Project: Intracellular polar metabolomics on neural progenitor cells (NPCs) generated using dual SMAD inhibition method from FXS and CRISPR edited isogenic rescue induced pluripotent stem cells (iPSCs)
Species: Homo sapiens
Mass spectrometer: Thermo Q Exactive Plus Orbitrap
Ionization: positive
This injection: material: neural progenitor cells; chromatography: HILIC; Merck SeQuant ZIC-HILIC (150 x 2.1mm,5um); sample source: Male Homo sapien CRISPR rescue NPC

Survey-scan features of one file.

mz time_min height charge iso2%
123.040 6.42 1.5e6 - -
140.118 6.42 1.5e6 1 -
95.061 6.42 1.1e6 - -
111.092 6.42 9.3e5 - -
72.081 6.44 5.7e6 1 -
129.102 6.44 1.5e6 - -
115.087 6.44 1.3e6 - -
126.055 6.47 3.1e6 - -
138.102 6.54 3.6e6 - -
115.087 6.54 1.1e6 - -
130.159 6.54 1.1e6 - -
113.108 6.56 7.8e6 1 -
178.123 6.56 7.6e6 - -
149.071 6.56 2.6e6 - -
145.133 6.56 2.1e6 - -
95.061 6.56 1.3e6 - -
104.118 6.63 2.2e6 1 -
90.092 6.63 1.6e6 - -
127.087 6.63 1.2e6 1 -
116.071 6.70 4.3e8 1 -
70.066 6.70 2.7e7 1 -
250.051 6.70 2.3e6 - -
156.042 6.70 1.8e6 1 11
368.166 6.70 9.7e5 1 -
117.074 6.73 2.5e7 1 -
157.097 6.75 1.0e6 1 -
234.077 6.77 2.3e6 - -
136.076 6.77 1.7e6 1 -
116.076 6.77 1.2e6 - -
116.064 6.77 8.0e5 - -
74.097 6.80 5.5e6 - -
182.081 6.80 4.3e6 1 -
117.068 6.80 1.3e6 - -
165.055 6.80 1.3e6 1 -
180.102 6.80 9.4e5 - -
88.076 6.82 7.7e6 - -
127.087 6.82 1.2e6 - -
113.108 6.84 3.7e6 - -
118.123 6.87 1.6e6 1 -
138.102 6.89 4.0e6 - -
87.092 6.89 1.3e6 - -
123.040 6.92 2.0e6 - -
140.118 6.92 2.0e6 - -
240.095 6.92 1.5e6 - -
123.055 6.94 4.6e6 - -
218.113 6.94 3.1e6 1 -
122.081 6.96 9.9e6 1 -
88.076 6.96 8.8e6 - -
74.097 6.96 6.0e6 - -
126.055 6.96 2.6e6 - -
72.081 6.96 2.1e6 - -
87.044 6.99 7.6e6 - -
138.103 7.01 2.9e6 - -
104.118 7.06 2.3e6 - -
146.117 7.11 1.3e8 1 -
162.112 7.11 7.1e7 1 -
87.044 7.11 1.3e7 1 -
147.121 7.11 9.8e6 1 -
88.076 7.11 8.8e6 1 -
105.103 7.11 8.1e6 1 -
124.087 7.11 2.6e6 - -
129.102 7.11 1.5e6 - -
126.055 7.13 2.3e6 - -
104.118 7.13 2.2e6 - -
127.087 7.13 1.1e6 - -
123.040 7.20 2.2e6 1 -
198.089 7.22 2.2e6 1 -
88.112 7.25 1.3e6 1 -
100.112 7.25 9.2e5 1 -
74.097 7.32 5.5e6 - -
113.108 7.32 3.7e6 - -
123.055 7.37 6.4e6 - -
126.055 7.37 2.6e6 - -
90.092 7.37 1.4e6 1 -
138.103 7.39 2.2e6 - -
212.095 7.46 3.4e7 1 -
90.092 7.46 1.1e6 - -
144.065 7.53 8.8e5 - -
214.091 7.56 1.5e6 - -
126.055 7.61 2.7e6 - -
713.066 7.61 1.0e6 - -
715.063 7.61 9.0e5 - -
338.050 7.61 8.9e5 - -
711.069 7.61 8.1e5 - -
340.047 7.61 7.6e5 - -
446.053 7.61 7.4e5 - -
178.071 7.65 7.8e5 - -
144.065 7.68 1.2e6 - -
116.071 7.70 1.0e6 - -
126.103 7.70 7.4e5 - -
126.055 7.72 3.1e6 - -
87.092 7.72 1.1e6 - -
118.086 7.75 2.4e7 - -
124.087 7.75 2.1e6 - -
110.071 7.77 1.8e6 - -
132.077 7.77 1.4e6 - -
144.065 7.80 1.4e6 - -
212.139 7.80 8.7e5 - -
194.129 7.80 7.9e5 - -
120.066 7.82 1.6e7 1 -
74.061 7.82 4.1e6 1 -
102.055 7.82 4.0e6 1 -
138.103 7.82 2.8e6 1 -
123.040 7.82 1.9e6 - -
127.087 7.82 1.0e6 - -
156.077 7.87 1.7e7 1 -
106.087 7.87 7.2e6 1 -
110.072 7.87 5.6e6 - -
111.056 7.87 1.4e6 1 -
140.118 7.89 2.5e6 1 -
87.092 7.89 1.6e6 - -
114.066 7.89 1.4e6 - -
252.144 7.89 7.2e5 - -
104.119 7.91 2.7e6 - -
123.040 7.91 2.0e6 1 -
105.103 7.94 1.0e7 - -
127.087 7.94 1.4e6 1 -
132.077 7.99 6.8e7 1 1
90.055 7.99 8.2e6 1 -
74.097 7.99 5.7e6 - -
258.110 7.99 5.2e6 1 2
133.080 7.99 2.9e6 1 -
133.074 7.99 7.8e5 - -
88.076 8.01 1.2e7 - -
105.103 8.01 1.1e7 - -
123.055 8.01 5.0e6 - -
104.118 8.01 4.1e6 1 -
114.066 8.01 2.5e6 - -
87.092 8.01 2.1e6 - -
127.087 8.01 1.6e6 1 -
126.103 8.01 1.4e6 - -
141.102 8.01 1.1e6 - -
113.108 8.03 3.8e6 - -
126.055 8.03 3.6e6 - -
90.092 8.03 2.8e6 - -
72.081 8.03 1.9e6 - -
149.071 8.03 1.8e6 - -
177.102 8.03 7.4e5 - -
129.066 8.06 2.3e7 1 -
83.061 8.06 3.7e6 1 -
130.159 8.06 8.3e5 - -
84.045 8.08 1.1e7 - -
261.126 8.08 1.5e6 1 -
195.113 8.08 1.2e6 - -
213.123 8.08 8.2e5 1 -
127.087 8.10 1.2e6 - -
86.060 8.10 9.8e5 - -
348.070 8.10 9.2e5 - -
146.165 8.10 8.0e5 - -
123.055 8.13 7.5e6 - -
87.092 8.13 2.1e6 - -
151.048 8.13 1.5e6 - -
152.118 8.13 1.3e6 - -
169.058 8.15 7.7e6 1 -
101.071 8.15 5.7e6 - -
250.051 8.15 3.4e6 1 10
138.102 8.15 3.1e6 - -
156.042 8.15 1.6e6 - -
229.118 8.15 7.5e5 - -
84.045 8.18 5.6e7 1 -
110.027 8.20 3.9e6 - -
131.118 8.20 3.4e6 1 -
86.060 8.20 2.1e6 - -
185.032 8.20 1.0e6 - -
147.076 8.22 2.7e8 1 1
130.050 8.22 2.7e8 1 1
148.080 8.22 1.5e7 1 1
171.076 8.22 6.5e6 1 -
102.055 8.22 1.8e6 - -
152.032 8.22 1.1e6 - -
131.053 8.25 1.6e7 1 1
123.055 8.25 1.2e7 1 -
664.115 8.25 7.9e6 1 6
148.073 8.25 2.5e6 1 -
332.561 8.25 1.5e6 2 -
146.081 8.25 9.1e5 - -
128.071 8.25 7.3e5 - -
101.071 8.27 5.9e6 1 -
146.092 8.27 1.7e6 1 -
147.071 8.27 1.5e6 - -
315.114 8.27 7.7e5 - -
84.045 8.29 5.2e7 1 -
234.077 8.32 3.6e6 1 -
576.193 8.32 1.3e6 1 -
365.105 8.34 8.7e6 1 3
133.061 8.34 3.8e6 1 -
123.040 8.34 2.0e6 - -
104.107 8.36 4.7e6 - -
250.093 8.36 2.6e6 1 -
124.087 8.36 2.0e6 - -
125.071 8.36 1.5e6 - -
164.118 8.36 1.3e6 1 -
203.175 8.36 1.3e6 1 -
165.102 8.36 9.0e5 - -
114.103 8.36 8.7e5 - -
128.118 8.36 8.0e5 - -
138.103 8.39 3.0e6 - -
132.077 8.39 2.9e6 1 -
74.097 8.41 5.6e6 - -
473.119 8.41 1.1e6 1 -
